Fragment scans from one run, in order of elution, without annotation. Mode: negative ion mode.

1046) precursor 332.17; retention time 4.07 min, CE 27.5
peak_mz	RelativeIntensity
167.08	5
211.04	13
245.07	100
246.20	6

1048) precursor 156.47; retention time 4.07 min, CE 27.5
peak_mz	RelativeIntensity
94.88	1
99.13	1
111.10	1
112.88	1
156.29	100

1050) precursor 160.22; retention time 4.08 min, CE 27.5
peak_mz	RelativeIntensity
159.21	100
160.14	9

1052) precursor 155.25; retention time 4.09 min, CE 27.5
peak_mz	RelativeIntensity
111.02	2
125.01	1
126.09	1
126.95	1
136.08	1
137.03	2
155.16	100

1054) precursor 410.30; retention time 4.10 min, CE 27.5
peak_mz	RelativeIntensity
127.99	17
281.16	82
282.26	13
366.25	18
392.13	100
393.16	25

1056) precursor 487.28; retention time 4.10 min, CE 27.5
peak_mz	RelativeIntensity
323.05	9
324.15	12
387.87	3
402.27	5
412.83	8
442.44	8
443.28	11
444.07	5
451.22	4
457.45	7
468.45	4
469.37	100

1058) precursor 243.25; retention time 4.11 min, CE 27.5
peak_mz	RelativeIntensity
78.94	100
225.12	5

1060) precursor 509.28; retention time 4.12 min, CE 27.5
peak_mz	RelativeIntensity
389.35	36
390.42	7
473.23	11
474.40	5
491.30	100
492.25	30

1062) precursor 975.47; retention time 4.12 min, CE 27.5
peak_mz	RelativeIntensity
487.30	100
567.18	38

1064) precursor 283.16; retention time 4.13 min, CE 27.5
peak_mz	RelativeIntensity
221.14	100
222.14	11
265.12	66
266.16	7

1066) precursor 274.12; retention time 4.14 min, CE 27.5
peak_mz	RelativeIntensity
200.00	100

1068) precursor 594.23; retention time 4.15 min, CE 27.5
peak_mz	RelativeIntensity
496.34	61
497.46	15
514.33	40
515.38	11
576.32	100
577.40	31

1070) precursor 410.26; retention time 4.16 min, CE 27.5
peak_mz	RelativeIntensity
128.06	18
281.08	85
282.21	12
366.21	16
392.29	100
393.34	18

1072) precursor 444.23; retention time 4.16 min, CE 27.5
peak_mz	RelativeIntensity
127.98	38
146.02	37
271.23	20
272.22	4
314.25	18
315.14	68
316.22	11
354.37	10
382.42	5
399.54	4
400.24	56
401.34	13
426.22	100
427.31	25

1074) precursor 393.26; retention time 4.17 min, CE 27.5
peak_mz	RelativeIntensity
313.23	100
314.32	21

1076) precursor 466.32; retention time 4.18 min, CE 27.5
peak_mz	RelativeIntensity
168.02	100
169.03	4
247.14	3
299.23	44
300.23	5
337.14	4
338.18	3
361.14	6
379.29	15
404.39	4
420.35	4
421.79	24
422.42	20
423.43	6
447.48	16
448.18	92
449.22	14

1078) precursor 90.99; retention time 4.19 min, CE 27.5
peak_mz	RelativeIntensity
59.02	5
70.88	5
88.91	2
90.88	100

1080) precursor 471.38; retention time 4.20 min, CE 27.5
peak_mz	RelativeIntensity
277.21	3
321.20	4
334.31	6
339.46	8
352.26	46
353.51	10
356.33	27
357.32	7
396.29	100
397.35	26
409.34	52
410.46	11
414.38	8
427.38	42
428.40	18
453.37	48
454.39	14

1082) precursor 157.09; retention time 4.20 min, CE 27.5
peak_mz	RelativeIntensity
98.88	1
112.04	1
113.06	6
124.93	1
127.05	1
128.08	1
128.97	1
139.00	6
157.06	100

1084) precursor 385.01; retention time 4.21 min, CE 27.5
peak_mz	RelativeIntensity
305.06	100
306.14	25

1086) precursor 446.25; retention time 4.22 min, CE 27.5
peak_mz	RelativeIntensity
127.91	31
146.09	10
273.18	30
274.40	3
317.13	21
318.13	3
384.34	3
401.30	6
402.29	65
403.24	17
427.30	7
428.27	100
429.28	26

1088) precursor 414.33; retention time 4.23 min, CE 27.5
peak_mz	RelativeIntensity
277.38	8
321.25	12
322.34	3
334.31	3
339.25	70
340.29	14
352.29	67
353.31	15
355.17	5
357.30	12
370.37	38
371.40	8
396.30	100
397.39	29

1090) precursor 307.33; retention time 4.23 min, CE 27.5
peak_mz	RelativeIntensity
137.00	3
243.10	4
245.10	87
246.21	8
263.17	44
264.23	9
271.32	7
289.17	100
290.18	15

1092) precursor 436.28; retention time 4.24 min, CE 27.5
peak_mz	RelativeIntensity
361.32	5
374.34	5
390.31	39
391.47	21
392.27	100
393.28	31
418.29	37
419.31	12

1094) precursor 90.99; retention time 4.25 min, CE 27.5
peak_mz	RelativeIntensity
58.99	5
60.91	1
70.89	6
88.97	3
90.91	100

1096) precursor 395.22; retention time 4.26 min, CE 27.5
peak_mz	RelativeIntensity
153.94	40
223.07	19
252.19	20
272.11	14
273.57	40
275.26	24
281.05	23
302.27	12
312.97	28
314.30	33
315.14	27
317.25	23
322.30	20
323.33	23
334.30	12
335.36	20
346.27	15
348.43	31
350.33	44
351.43	72
352.22	13
363.07	46
368.90	15
376.51	91
377.15	100
378.07	30
379.28	22
380.79	15

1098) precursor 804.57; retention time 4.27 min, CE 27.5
peak_mz	RelativeIntensity
724.73	5
725.41	3
730.39	3
734.89	11
744.90	8
753.46	4
763.15	18
764.03	29
767.44	8
769.63	6
773.34	44
774.14	7
777.45	5
779.41	43
780.32	6
783.35	33
784.14	18
787.89	18
788.61	5
789.57	100
793.74	25
794.42	32

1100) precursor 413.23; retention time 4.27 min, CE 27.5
peak_mz	RelativeIntensity
190.30	3
277.26	15
293.58	6
294.30	8
321.37	18
326.26	4
333.86	3
338.14	12
339.37	100
352.35	36
355.16	9
357.44	5
368.94	5
370.39	30
381.45	4
387.03	4
387.73	4
391.03	5
394.35	5
395.24	29
396.34	78

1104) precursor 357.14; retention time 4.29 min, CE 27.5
peak_mz	RelativeIntensity
277.17	15
278.26	4
294.82	3
312.22	4
313.05	5
321.20	20
322.34	4
339.19	100
340.23	19

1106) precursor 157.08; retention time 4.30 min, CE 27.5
peak_mz	RelativeIntensity
111.08	1
112.07	1
113.01	4
127.10	1
129.06	1
139.16	4
157.01	100

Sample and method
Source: Rattus norvegicus
Instrument: Thermo Q Exactive Orbitrap
Preparation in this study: Brain hemisphere flash frozen in liquid nitrogen; reversed phase ACE Excel 2 C18-PFP column (100 x 2.1 mm, 2 um); Thermo Q Exactive Orbitrap, positive and negative modes.
Sample: material: brain tissue; method: negative mode, reversed phase C18-PFP; chromatography: Reversed phase; ACE Excel 2 C18-PFP (100 x 2.1mm, 2um)
Project: Cocaine administration and withdrawal
Repository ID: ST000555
